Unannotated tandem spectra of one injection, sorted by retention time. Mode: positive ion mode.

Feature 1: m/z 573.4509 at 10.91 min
  261.147	100
  573.450	68
  411.363	66
  412.367	21
  262.148	18
  123.043	8
  571.428	7
  289.182	7
  197.078	6
  413.373	5
  82.946	4
  255.121	4
  95.086	4
  570.440	4
  164.931	3
  193.087	3
  225.156	3

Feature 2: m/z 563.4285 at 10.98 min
  563.429	100
  561.405	12
  282.280	7
  310.313	7
  560.432	2
  309.334	2
  281.297	2
  560.514	1
  233.115	1
  123.045	1
  283.280	1
  234.113	1
  560.557	1
  209.077	1
  561.306	1
  277.175	1
  284.301	1
  327.337	1

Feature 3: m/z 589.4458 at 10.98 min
  589.442	100
  587.549	14
  587.421	10
  558.019	8
  587.473	7
  305.169	7
  559.017	5
  123.044	4
  333.205	4
  137.060	3
  310.313	3
  191.106	3
  275.124	2
  586.279	2
  379.140	2
  385.182	2
  586.450	2
  197.083	2

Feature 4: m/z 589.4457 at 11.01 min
  589.444	100
  587.432	11
  558.015	8
  587.548	8
  193.086	4
  195.101	4
  277.139	4
  80.951	4
  586.062	3
  237.108	3
  310.315	3
  121.063	3
  123.042	3
  268.989	2
  211.097	2
  249.116	2
  333.209	2
  529.483	2

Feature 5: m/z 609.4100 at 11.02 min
  609.410	100
  607.453	8
  606.431	8
  607.385	6
  606.477	6
  209.080	6
  327.198	5
  181.085	5
  297.295	4
  607.350	4
  606.688	4
  439.225	3
  123.039	3
  311.147	3
  355.072	3
  329.203	3
  331.218	3
  505.335	3

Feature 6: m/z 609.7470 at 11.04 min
  609.746	100
  607.443	6
  607.523	6
  329.210	5
  123.041	3
  606.426	3
  607.317	3
  367.168	2
  265.108	2
  181.089	2
  606.481	2
  607.688	2

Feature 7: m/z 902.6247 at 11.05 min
  902.622	100
  737.497	2
  567.268	2

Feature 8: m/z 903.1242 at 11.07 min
  903.124	100
  117.090	2

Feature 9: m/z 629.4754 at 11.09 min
  317.174	100
  629.476	68
  318.177	27
  347.215	16
  627.462	15
  315.155	10
  123.042	8
  345.200	7
  627.528	6
  237.109	5
  348.220	5
  319.183	5
  626.512	4
  295.157	4
  349.199	4
  195.100	3
  346.209	3

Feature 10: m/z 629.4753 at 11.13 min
  317.173	100
  629.477	36
  318.176	19
  347.222	6
  627.465	6
  315.158	4
  627.525	4
  345.201	4
  193.082	4
  319.181	3

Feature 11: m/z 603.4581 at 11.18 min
  347.220	100
  603.453	80
  601.439	26
  601.478	23
  348.221	21
  601.530	14
  600.431	11
  317.173	10
  123.044	8
  137.058	8
  305.179	8
  197.077	7
  324.288	7
  601.289	7
  297.128	6
  315.164	6
  589.467	6
  179.068	6

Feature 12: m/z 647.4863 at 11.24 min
  647.483	100
  645.478	25
  361.235	11
  644.459	9
  363.215	5
  362.236	4
  181.084	3
  628.757	3
  235.100	2
  157.101	2
  269.134	2
  265.105	2
  341.157	2

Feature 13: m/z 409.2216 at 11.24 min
  407.201	100
  177.089	58
  193.083	45
  209.079	31
  279.158	29
  233.119	26
  133.102	24
  223.100	24
  293.170	23
  407.279	21
  351.179	21

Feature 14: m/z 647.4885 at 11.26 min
  647.487	100
  645.477	16
  361.236	12
  644.475	9
  197.080	4
  137.057	4
  363.217	4
  362.242	3
  193.084	2
  291.126	2
  341.156	2
  628.752	2
  331.194	2
  153.054	2
  237.107	2
  254.106	2
  421.223	2
  265.147	2

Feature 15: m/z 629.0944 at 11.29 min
  629.094	100
  317.173	27
  318.177	5
  347.218	5
  319.185	3
  345.206	3
  627.502	2
  233.116	2
  627.458	2
  315.159	2
  181.084	2
  237.107	2
  209.085	2
  223.067	1
  626.316	1
  253.109	1
  627.313	1
  263.163	1

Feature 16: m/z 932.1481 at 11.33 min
  932.146	100
  123.042	5
  417.206	3

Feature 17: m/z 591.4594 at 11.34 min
  591.462	100
  589.441	18
  588.427	5
  209.079	3
  255.120	3
  333.203	2
  588.554	2
  181.087	2
  211.095	2
  137.056	2
  589.265	2
  92.945	2
  287.162	2
  588.500	2
  80.951	2
  589.556	2
  280.161	2
  295.160	2

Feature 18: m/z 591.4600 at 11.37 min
  591.460	100
  589.440	18
  333.208	6
  588.435	4
  123.043	3
  197.082	2
  588.564	2
  223.099	2
  421.216	2
  329.157	2
  293.137	2
  209.077	1
  235.132	1
  309.134	1
  317.137	1

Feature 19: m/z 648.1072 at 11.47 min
  648.108	100
  645.498	10
  646.492	7
  197.078	5
  64.978	4
  361.235	4
  123.041	4
  318.175	3
  181.085	3
  645.323	2
  269.135	2
  255.124	2
  333.194	2
  347.217	2
  317.170	2
  107.966	2
  363.212	2
  221.082	2

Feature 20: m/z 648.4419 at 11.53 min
  648.442	100
  645.475	6
  646.479	3
  361.236	2
  181.085	2
  123.043	2
  279.122	1
  318.173	1
  362.250	1
  389.250	1
  249.147	1
  361.193	1
  329.162	1
  197.080	1
  317.174	1
  267.118	1
  82.946	1
  251.125	1

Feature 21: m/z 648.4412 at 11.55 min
  648.441	100
  645.473	3
  646.476	2
  361.232	2
  307.186	1
  271.127	1
  184.890	1
  335.187	1
  211.090	1
  362.246	1
  563.368	1
  255.125	1
  137.056	1
  317.173	1
  505.338	1

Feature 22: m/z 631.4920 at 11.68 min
  347.220	100
  631.490	25
  348.224	19
  629.469	11
  319.190	7
  345.206	7
  629.565	5
  349.230	3

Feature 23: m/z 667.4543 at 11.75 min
  667.454	100
  665.512	3
  665.428	3
  237.112	3
  664.479	3
  389.254	2
  665.573	2
  648.439	2
  309.167	2
  357.149	2
  343.224	2
  275.095	2

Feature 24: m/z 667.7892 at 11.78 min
  667.788	100
  311.296	3
  123.041	2
  664.489	2
  197.079	2
  665.534	2
  335.179	1
  179.067	1
  665.427	1
  323.161	1
  371.170	1
  447.293	1
  662.619	1
  216.922	1
  383.229	1

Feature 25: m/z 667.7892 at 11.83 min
  667.788	100
  311.303	2
  267.120	1
  665.440	1
  255.120	1
  221.117	1
  666.227	1
  664.474	1
  665.569	1
  181.084	1
  217.108	1
  237.115	1
  359.215	1
  351.221	1
  293.138	1
  329.172	1
  648.445	1
  385.222	1

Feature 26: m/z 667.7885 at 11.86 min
  667.789	100
  361.233	1
  123.043	1
  665.436	1
  380.251	1
  162.997	1
  205.046	1
  311.289	1
  237.108	1
  181.085	1
  197.076	1
  467.303	1
  665.566	1
  265.104	1
  90.976	1
  295.162	1
  664.541	1
  664.475	1

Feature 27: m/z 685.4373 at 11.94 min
  685.437	100
  667.452	1

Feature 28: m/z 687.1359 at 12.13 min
  687.135	100
  685.436	57
  431.278	2

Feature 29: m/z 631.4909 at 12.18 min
  347.221	100
  631.491	25
  348.223	21
  629.475	9
  345.206	6
  158.964	5
  90.978	4
  349.232	4
  237.113	4
  137.057	3
  319.189	3

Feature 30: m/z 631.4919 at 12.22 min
  347.220	100
  348.222	25
  631.493	22
  629.479	16
  319.190	10
  345.206	9
  226.952	9
  158.966	7
  629.564	5
  162.998	5
  344.229	5
  123.041	4
  145.027	4
  628.537	4
  197.079	4
  209.078	4
  329.159	4
  137.055	3

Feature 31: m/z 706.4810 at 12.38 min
  706.482	100
  703.557	8
  687.136	8
  158.961	6
  686.799	5
  687.815	5
  195.102	4
  132.988	4
  209.080	4
  703.408	4
  175.033	4
  687.481	4
  123.044	4
  255.124	3
  704.567	3
  704.524	3
  369.189	3
  703.471	3

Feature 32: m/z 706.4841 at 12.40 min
  706.482	100
  687.132	6
  704.551	5
  703.549	4
  237.111	4
  686.797	4
  123.041	3
  129.988	3
  158.965	3
  137.057	3
  181.084	3
  209.083	3
  226.953	3
  323.146	3
  703.443	2
  371.236	2
  103.016	2
  107.971	2

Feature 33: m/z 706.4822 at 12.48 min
  706.484	100
  703.549	4
  197.079	2
  496.827	2
  123.043	2
  421.234	2
  175.037	1
  90.977	1
  179.067	1
  295.114	1
  263.129	1
  226.958	1
  307.123	1
  223.094	1

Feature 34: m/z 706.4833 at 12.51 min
  706.482	100
  703.538	2
  123.041	1
  197.082	1
  704.550	1
  311.153	1
  438.791	1
  387.199	1
  175.037	1
  273.078	1
  401.182	1
  380.749	1
  216.925	1
  158.969	1
  691.057	1
  269.136	1

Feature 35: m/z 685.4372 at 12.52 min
  685.436	100
  683.449	19
  158.965	10
  317.170	10
  682.560	8
  683.564	8
  209.078	7
  181.086	7
  683.516	7
  343.217	6
  404.253	6
  184.887	6
  123.040	5
  265.109	5
  223.097	5
  226.952	5
  325.171	5
  385.203	4

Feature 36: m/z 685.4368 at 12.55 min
  685.436	100
  317.174	10
  683.627	9
  683.445	8
  181.084	7
  403.246	7
  683.528	7
  179.107	6
  251.130	6
  195.102	5
  249.114	5
  123.042	5
  381.144	4
  243.940	4
  253.085	4
  369.165	4

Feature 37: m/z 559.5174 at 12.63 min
  559.518	100
  557.414	9
  557.464	8
  195.100	7
  90.976	7
  158.968	7
  211.091	6
  132.987	6
  123.041	5
  425.196	5
  223.097	4
  207.099	4
  235.062	4

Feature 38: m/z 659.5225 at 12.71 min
  347.222	100
  659.519	41
  348.223	36
  657.505	9
  656.607	8
  657.571	6
  90.978	5
  147.002	5
  223.097	5
  349.231	4
  657.373	4
  657.464	4
  233.116	4
  195.104	4
  351.188	4

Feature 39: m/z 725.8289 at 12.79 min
  725.829	100
  685.433	30
  686.446	14
  706.480	7
  237.111	5
  706.154	5
  197.081	4
  723.380	4
  226.950	3
  158.964	3
  311.148	3
  251.091	3

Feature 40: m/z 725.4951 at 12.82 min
  725.498	100
  685.436	40
  686.432	12
  706.473	5
  123.042	5
  293.133	5
  226.953	4
  687.442	4
  158.964	4
  722.516	4
  177.092	3
  525.305	3
  209.080	3
  723.474	2
  723.393	2
  325.168	2

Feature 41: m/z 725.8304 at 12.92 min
  725.829	100
  685.430	12
  686.435	7
  123.041	2
  162.998	1
  389.252	1
  226.952	1
  103.013	1

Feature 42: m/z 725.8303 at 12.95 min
  725.830	100
  685.435	9
  686.439	4
  226.951	2
  723.459	2
  158.963	1
  687.440	1
  181.081	1
  607.391	1
  383.164	1
  123.041	1
  237.116	1
  423.205	1
  216.924	1
  279.167	1
  723.993	1
  438.789	1
  723.387	1

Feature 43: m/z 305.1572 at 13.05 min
  305.158	100
  303.141	17
  249.111	4

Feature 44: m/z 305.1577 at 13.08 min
  305.157	100
  303.142	20
  80.949	8
  91.053	7
  167.994	6
  303.178	4
  303.308	3
  168.996	3

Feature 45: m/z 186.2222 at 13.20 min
  116.972	100
  126.968	48
  118.967	36
  98.962	27
  128.964	20
  114.956	13
  115.964	10
  117.977	9
  148.962	8
  119.972	8
  130.953	6
  100.958	6
  84.945	6
  150.958	5
  99.968	3
  112.950	3
  127.972	3

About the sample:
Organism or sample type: Homo sapiens
Mass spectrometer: maXis
Study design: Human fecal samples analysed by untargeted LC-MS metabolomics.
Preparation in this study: C18 reversed-phase UPLC coupled to Bruker Daltonics maXis Impact QTOF mass spectrometer.
This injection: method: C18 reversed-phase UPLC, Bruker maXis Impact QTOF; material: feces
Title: ONR - Human- QTOF
